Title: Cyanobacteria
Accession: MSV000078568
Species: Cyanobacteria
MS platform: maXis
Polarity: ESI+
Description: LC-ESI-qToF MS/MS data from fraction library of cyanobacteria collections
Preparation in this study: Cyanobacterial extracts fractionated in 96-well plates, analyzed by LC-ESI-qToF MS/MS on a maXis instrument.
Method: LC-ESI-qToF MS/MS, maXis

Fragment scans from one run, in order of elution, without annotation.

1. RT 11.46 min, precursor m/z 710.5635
Mass	474.375	236.148	472.362	475.379	473.363	454.349	707.494	456.364	708.487	346.245
Relative intensity	100	58	42	31	21	18	13	13	13	12

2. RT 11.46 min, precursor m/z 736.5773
Mass	474.376	236.149	498.375	733.571	475.377	226.950	237.149	480.361	732.570	645.500
Relative intensity	100	48	43	38	30	27	24	23	22	17

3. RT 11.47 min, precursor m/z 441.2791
Mass	438.238	439.228	438.500	199.091	375.245	240.895	374.220	385.300	392.995	439.337
Relative intensity	100	75	71	46	44	42	41	41	41	41

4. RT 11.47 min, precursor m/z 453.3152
Mass	187.035	451.271	413.266	419.734	221.129	407.182	379.180	328.209	317.964	252.880
Relative intensity	100	18	14	14	13	12	12	11	11	11

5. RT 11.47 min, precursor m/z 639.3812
Mass	391.220	569.305	540.360	433.310	559.255	197.871	605.350	226.951	229.960	635.426
Relative intensity	100	59	39	32	32	31	31	29	28	28

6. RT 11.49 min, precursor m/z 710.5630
Mass	474.379	236.149	472.361	456.367	367.227	475.381	454.352	457.371	707.479	708.470
Relative intensity	100	50	50	36	27	27	22	17	16	15

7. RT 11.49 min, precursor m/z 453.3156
Mass	187.034	228.277	141.129	413.252	188.044	392.381	163.976	383.163	205.046	337.209
Relative intensity	100	48	36	31	25	23	23	22	21	21

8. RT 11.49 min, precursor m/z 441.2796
Mass	438.498	439.231	439.507	438.242	439.341	371.164	203.968	217.117	305.161	438.180
Relative intensity	100	85	80	73	53	50	50	47	46	46

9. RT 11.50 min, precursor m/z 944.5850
Mass	226.950	899.552	265.963	940.635	621.263	294.961	589.774	651.853	311.293	839.480
Relative intensity	100	79	58	58	45	36	36	35	35	35

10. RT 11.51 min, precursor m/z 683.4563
Mass	275.164	291.156	315.193	249.146	361.235	557.414	289.176	343.225	345.236	346.248
Relative intensity	100	82	62	47	44	41	36	35	31	29

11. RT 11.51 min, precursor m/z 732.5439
Mass	474.378	236.150	498.377	645.501	430.909	456.367	480.370	362.924	475.378	728.461
Relative intensity	100	93	47	39	33	22	20	18	18	17

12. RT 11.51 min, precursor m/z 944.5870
Mass	430.914	226.952	942.621	362.920	227.955	262.213	741.870	847.336	900.573	901.552
Relative intensity	100	98	97	94	89	89	89	89	89	89

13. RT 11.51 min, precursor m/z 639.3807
Mass	553.291	637.379	507.384	569.313	637.521	585.287	368.946	362.928	336.935	374.194
Relative intensity	100	92	90	89	82	77	76	67	65	65

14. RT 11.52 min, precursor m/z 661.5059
Mass	658.471	659.513	252.879	362.238	303.150	346.245	383.312	145.103	287.193	643.673
Relative intensity	100	76	74	70	68	63	63	57	57	57

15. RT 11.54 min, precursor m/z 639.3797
Mass	637.399	283.264	507.380	636.457	637.482	508.385	226.951	265.961	226.977	313.178
Relative intensity	100	97	76	64	62	60	58	53	52	51

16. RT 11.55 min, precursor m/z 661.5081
Mass	658.488	363.257	659.474	505.358	199.167	226.951	658.390	524.825	218.921	498.892
Relative intensity	100	94	87	84	77	74	74	71	67	67

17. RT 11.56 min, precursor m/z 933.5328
Mass	691.310	605.275	577.283	226.951	606.276	545.251	578.279	931.597	692.309	559.283
Relative intensity	100	92	69	40	38	35	34	32	30	26

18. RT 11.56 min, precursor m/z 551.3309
Mass	226.950	464.513	254.286	548.580	282.312	303.206	155.069	477.270	200.101	234.153
Relative intensity	100	100	89	83	72	58	55	55	53	53

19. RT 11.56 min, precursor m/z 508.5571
Mass	437.228	469.325	256.265	439.165	441.301	226.255	284.294	505.343	167.069	311.286
Relative intensity	100	93	88	88	78	76	76	76	72	69

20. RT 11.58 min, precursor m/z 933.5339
Mass	691.311	605.279	692.315	577.279	226.950	545.253	606.276	546.255	537.231	578.287
Relative intensity	100	58	44	36	33	27	26	19	16	13

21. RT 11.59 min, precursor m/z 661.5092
Mass	226.953	496.268	320.872	659.376	603.317	437.240	247.141	399.183	131.085	123.118
Relative intensity	100	76	60	57	55	53	52	52	50	49

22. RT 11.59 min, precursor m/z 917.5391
Mass	226.950	531.236	857.552	591.255	561.259	858.545	606.271	915.597	900.575	494.562
Relative intensity	100	91	91	83	71	70	64	64	57	52

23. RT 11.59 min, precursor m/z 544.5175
Mass	275.162	346.247	276.167	247.164	345.240	347.260	542.421	219.181	233.151	503.326
Relative intensity	100	22	15	13	8	7	6	6	6	5

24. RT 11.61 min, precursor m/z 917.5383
Mass	257.097	591.261	915.602	855.543	857.559	858.546	856.548	621.273	592.264	605.269
Relative intensity	100	66	52	51	46	41	40	40	35	33

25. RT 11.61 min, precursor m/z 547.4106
Mass	275.162	276.166	544.542	346.247	347.249	545.540	247.168	289.183	189.127	545.410
Relative intensity	100	22	15	12	10	10	10	9	8	7

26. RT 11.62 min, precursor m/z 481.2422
Mass	441.296	413.270	359.237	119.049	183.103	393.230	406.317	479.561	226.956	233.132
Relative intensity	100	41	35	35	34	32	32	32	30	30

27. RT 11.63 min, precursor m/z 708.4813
Mass	495.387	663.615	551.465	496.391	664.618	439.312	552.468	607.540	608.546	665.625
Relative intensity	100	60	49	39	26	24	19	15	10	10

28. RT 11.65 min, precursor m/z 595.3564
Mass	159.005	227.004	525.409	526.427	330.335	363.012	553.594	527.446	122.128	223.190
Relative intensity	100	100	99	94	88	69	68	50	47	45

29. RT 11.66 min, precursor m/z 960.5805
Mass	718.713	632.635	301.272	719.721	718.851	159.042	227.063	299.374	758.958	633.627
Relative intensity	100	77	61	51	27	24	22	20	18	18

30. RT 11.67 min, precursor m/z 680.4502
Mass	495.510	663.783	664.785	496.515	551.601	439.419	552.604	607.696	665.790	497.514
Relative intensity	100	83	49	40	28	25	15	14	14	7

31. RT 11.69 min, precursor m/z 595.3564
Mass	339.362	525.542	159.042	553.728	338.340	511.483	389.054	207.200	543.084	275.289
Relative intensity	100	65	48	45	40	39	37	37	35	35

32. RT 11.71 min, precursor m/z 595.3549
Mass	339.279	363.020	482.453	592.501	130.019	593.510	547.216	435.009	123.072	227.012
Relative intensity	100	31	28	27	26	25	24	24	23	23

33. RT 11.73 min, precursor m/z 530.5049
Mass	528.676	431.018	227.007	367.071	527.412	305.230	203.178	489.457	510.116	328.302
Relative intensity	100	81	76	56	56	51	49	49	46	42

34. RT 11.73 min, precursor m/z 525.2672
Mass	522.714	523.721	266.022	271.339	387.231	387.282	312.390	227.217	257.028	495.456
Relative intensity	100	65	11	9	9	9	9	9	8	8

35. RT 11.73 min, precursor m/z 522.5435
Mass	520.705	519.683	156.146	519.519	455.426	485.406	160.156	217.142	256.324	121.128
Relative intensity	100	48	39	39	38	34	32	32	32	32

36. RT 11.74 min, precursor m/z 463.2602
Mass	461.419	395.310	251.144	325.018	227.006	327.030	351.289	441.715	252.143	151.167
Relative intensity	100	91	87	78	76	76	76	70	68	64

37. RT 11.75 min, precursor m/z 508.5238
Mass	437.452	469.547	508.531	441.506	307.192	506.764	506.808	302.127	506.721	215.190
Relative intensity	100	84	77	58	56	54	52	48	48	47

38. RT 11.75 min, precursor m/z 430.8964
Mass	227.061	159.041	174.186	295.086	167.157	374.450	363.348	428.417	296.085	178.171
Relative intensity	100	14	11	11	10	10	9	9	9	9

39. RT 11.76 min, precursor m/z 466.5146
Mass	464.534	463.996	463.507	266.090	227.061	252.201	465.003	464.423	343.006	159.033
Relative intensity	100	98	68	63	43	40	36	30	29	26

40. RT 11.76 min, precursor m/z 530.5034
Mass	227.058	528.802	159.039	363.348	527.683	437.719	260.032	216.154	233.268	465.430
Relative intensity	100	92	43	41	38	36	33	31	30	30

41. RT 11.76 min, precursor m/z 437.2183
Mass	371.348	434.491	435.501	321.017	184.978	435.415	298.185	375.447	301.283	207.220
Relative intensity	100	64	58	48	45	37	32	31	29	28

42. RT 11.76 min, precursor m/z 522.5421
Mass	520.827	455.529	219.026	321.203	503.545	319.365	519.586	480.480	157.068	331.006
Relative intensity	100	25	21	21	21	20	20	19	19	19

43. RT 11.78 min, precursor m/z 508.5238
Mass	442.406	441.403	506.673	506.453	259.188	371.255	394.301	327.278	438.352	141.166
Relative intensity	100	96	61	46	44	44	43	43	42	41

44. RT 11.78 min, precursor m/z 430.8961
Mass	227.008	159.004	311.369	363.016	227.096	429.312	149.071	228.013	332.887	130.020
Relative intensity	100	11	10	10	8	8	7	7	7	7

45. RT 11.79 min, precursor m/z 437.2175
Mass	434.394	435.410	130.020	231.118	367.227	371.245	245.190	394.424	149.127	434.827
Relative intensity	100	66	64	64	63	63	60	59	58	58

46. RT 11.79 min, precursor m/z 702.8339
Mass	431.018	227.007	567.025	499.021	159.003	363.014	338.349	295.013	635.029	417.334
Relative intensity	100	56	27	20	16	16	15	14	13	12

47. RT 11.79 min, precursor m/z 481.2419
Mass	441.405	442.397	217.161	435.467	413.294	227.010	227.204	315.316	149.061	209.015
Relative intensity	100	47	36	35	33	33	33	33	31	30

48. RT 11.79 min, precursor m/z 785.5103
Mass	122.125	227.006	159.002	584.016	134.043	317.312	448.018	781.744	783.738	525.534
Relative intensity	100	36	19	16	15	14	14	14	12	11

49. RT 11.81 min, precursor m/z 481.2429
Mass	441.396	442.407	479.428	184.936	315.063	94.102	107.989	269.176	343.366	243.154
Relative intensity	100	49	35	18	18	16	16	16	15	15

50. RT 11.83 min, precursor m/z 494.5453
Mass	227.005	363.013	492.427	159.002	295.005	158.027	455.417	492.522	173.121	213.131
Relative intensity	100	42	34	23	16	15	15	15	13	12

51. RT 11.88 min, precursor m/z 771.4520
Mass	227.007	363.019	431.019	499.022	635.033	636.032	159.000	295.011	567.042	724.675
Relative intensity	100	45	38	32	26	22	21	20	19	17

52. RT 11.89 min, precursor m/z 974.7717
Mass	227.007	363.016	467.651	703.034	431.015	266.033	567.023	513.517	335.230	907.055
Relative intensity	100	56	42	42	26	20	19	18	18	18

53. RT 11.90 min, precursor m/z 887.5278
Mass	609.418	227.006	610.423	549.382	885.927	591.402	884.920	883.917	122.123	816.704
Relative intensity	100	34	33	26	20	18	18	16	15	13

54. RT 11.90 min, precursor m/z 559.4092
Mass	227.008	275.232	303.265	327.309	293.203	234.212	495.508	439.437	304.270	557.534
Relative intensity	100	96	77	76	73	57	56	54	52	50

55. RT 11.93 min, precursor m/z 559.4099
Mass	275.226	557.457	303.269	439.422	556.440	556.583	496.501	283.285	150.176	346.333
Relative intensity	100	36	34	33	31	29	26	26	25	25

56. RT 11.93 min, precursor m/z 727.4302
Mass	685.602	686.604	175.150	685.663	645.656	422.974	725.715	227.005	725.627	95.111
Relative intensity	100	56	18	17	17	16	16	16	14	11

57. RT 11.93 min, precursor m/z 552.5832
Mass	508.665	550.757	509.667	481.378	510.680	287.215	549.725	156.119	496.682	162.087
Relative intensity	100	82	43	25	24	17	16	16	15	14

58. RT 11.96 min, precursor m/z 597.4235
Mass	595.669	159.040	595.743	594.943	539.856	261.268	559.267	492.784	421.105	177.173
Relative intensity	100	25	18	16	15	11	10	10	9	8

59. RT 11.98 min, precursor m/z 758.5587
Mass	671.682	672.685	684.715	685.721	756.631	755.639	687.715	673.683	415.387	688.708
Relative intensity	100	39	29	19	16	15	14	13	13	9

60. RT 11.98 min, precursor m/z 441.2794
Mass	438.349	439.346	439.444	419.257	154.098	227.139	439.289	315.172	321.240	438.393
Relative intensity	100	87	62	55	53	51	50	49	46	44
